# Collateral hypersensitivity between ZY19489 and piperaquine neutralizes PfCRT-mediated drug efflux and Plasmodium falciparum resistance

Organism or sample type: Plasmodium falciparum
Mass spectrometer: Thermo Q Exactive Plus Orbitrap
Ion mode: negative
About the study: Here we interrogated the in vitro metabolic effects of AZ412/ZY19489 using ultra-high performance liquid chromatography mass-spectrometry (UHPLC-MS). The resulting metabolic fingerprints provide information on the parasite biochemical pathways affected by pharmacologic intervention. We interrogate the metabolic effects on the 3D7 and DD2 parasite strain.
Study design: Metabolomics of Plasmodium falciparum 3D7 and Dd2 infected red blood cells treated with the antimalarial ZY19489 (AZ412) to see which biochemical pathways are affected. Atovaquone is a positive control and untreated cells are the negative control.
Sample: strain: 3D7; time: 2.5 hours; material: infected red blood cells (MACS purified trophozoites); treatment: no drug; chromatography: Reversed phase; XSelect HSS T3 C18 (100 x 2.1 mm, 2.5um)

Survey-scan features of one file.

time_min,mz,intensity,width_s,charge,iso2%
18.38,261.171,6.1e4,9,-,-
18.38,512.336,5.7e4,6,-,-
18.38,510.356,5.5e4,8,-,-
18.39,424.093,4.6e5,9,1,-
18.39,471.309,4.0e5,5,1,-
18.39,485.325,2.1e5,6,1,-
18.39,493.330,1.0e5,9,1,-
18.39,553.351,8.2e4,6,-,-
18.39,415.211,6.0e4,8,-,-
18.39,580.435,5.8e4,11,-,-
18.40,434.304,4.5e5,6,1,-
18.40,452.268,3.5e5,5,1,-
18.40,330.178,3.4e5,12,-,-
18.40,470.325,2.3e5,8,1,-
18.40,451.320,1.8e5,5,1,24
18.40,529.350,1.1e5,8,1,-
18.40,482.361,1.1e5,6,1,-
18.40,538.351,9.4e4,6,1,-
18.40,284.252,7.0e4,7,-,-
18.40,436.221,5.7e4,8,-,-
18.40,543.367,5.6e4,8,-,-
18.41,495.346,2.2e5,6,1,-
18.41,510.393,1.3e5,7,1,-
18.41,399.361,1.0e5,6,1,-
18.42,416.190,6.5e4,11,1,-
18.42,415.194,6.3e4,11,-,-
18.43,274.167,5.1e5,8,1,-
18.43,364.197,1.0e5,5,-,-
18.43,538.388,9.1e4,8,-,-
18.43,512.372,8.7e4,9,1,-
18.43,364.161,6.2e4,5,-,-
18.44,523.341,3.6e5,10,1,-
18.44,338.271,3.0e5,7,1,-
18.44,489.296,1.3e5,5,1,-
18.44,303.194,1.2e5,7,-,-
18.44,255.172,1.0e5,11,-,-
18.44,555.367,6.8e4,5,-,-
18.44,344.265,6.6e4,7,-,-
18.45,481.330,2.0e5,5,1,-
18.45,555.331,8.0e4,4,1,-
18.45,336.150,7.5e4,5,-,-
18.45,539.372,5.9e4,7,-,-
18.45,298.194,5.3e4,4,-,-
18.46,345.190,4.9e5,6,1,30
18.46,483.346,1.5e5,5,1,-
18.46,322.165,9.7e4,4,-,-
18.46,430.205,7.0e4,5,-,-
18.46,344.194,6.0e4,5,-,-
18.47,593.383,1.6e5,4,1,-
18.47,271.167,6.5e4,7,-,-
18.48,402.213,4.1e5,5,1,-
18.48,401.217,1.9e5,5,1,34
18.48,455.351,1.5e5,5,1,-
18.49,441.335,4.0e5,6,1,-
18.49,390.286,2.6e5,8,1,-
18.49,295.204,2.3e5,7,1,-
18.49,328.287,1.7e5,7,1,-
18.49,522.357,1.7e5,7,1,-
18.49,389.289,1.3e5,7,-,-
18.49,331.180,1.3e5,5,-,-
18.49,525.410,1.2e5,5,1,-
18.49,313.121,1.1e5,5,-,-
18.49,358.279,1.1e5,5,-,-
18.49,252.198,9.8e4,7,-,-
18.49,278.154,9.6e4,7,-,-
18.49,468.346,7.6e4,19,-,-
18.49,260.188,7.2e4,8,-,-
18.49,356.282,6.4e4,5,-,-
18.49,327.267,5.3e4,10,-,-
18.50,481.311,2.4e5,5,1,-
18.50,367.298,1.8e5,6,1,-
18.50,453.445,1.4e5,10,1,-
18.50,250.159,9.5e4,4,-,-
18.50,369.277,9.1e4,11,1,-
18.50,406.281,8.8e4,8,-,-
18.50,294.134,8.1e4,19,-,-
18.50,480.315,6.7e4,5,-,-
18.50,321.196,5.6e4,6,-,-
18.51,495.419,7.7e4,6,1,-
18.51,306.185,7.3e4,5,-,-
18.51,277.170,5.6e4,7,-,-
18.52,468.310,2.9e5,5,1,-
18.52,304.178,1.1e5,11,-,-
18.52,506.362,6.6e4,7,-,-
18.52,412.176,5.6e4,8,-,-
18.53,260.151,1.7e5,15,-,-
18.53,277.134,1.6e5,5,-,-
18.53,386.180,1.2e5,7,-,-
18.53,285.183,1.1e5,13,-,-
18.53,344.168,1.0e5,7,-,-
18.53,452.315,1.0e5,6,1,-
18.53,340.287,9.5e4,6,-,-
18.53,343.172,8.6e4,7,-,-
18.53,313.178,8.1e4,5,-,-
18.53,411.180,7.9e4,7,-,-
18.53,267.172,7.0e4,25,-,-
18.53,314.162,6.7e4,8,-,-
18.53,287.162,6.3e4,5,-,-
18.53,937.245,5.9e4,7,1,-
18.54,354.267,1.8e5,6,1,-
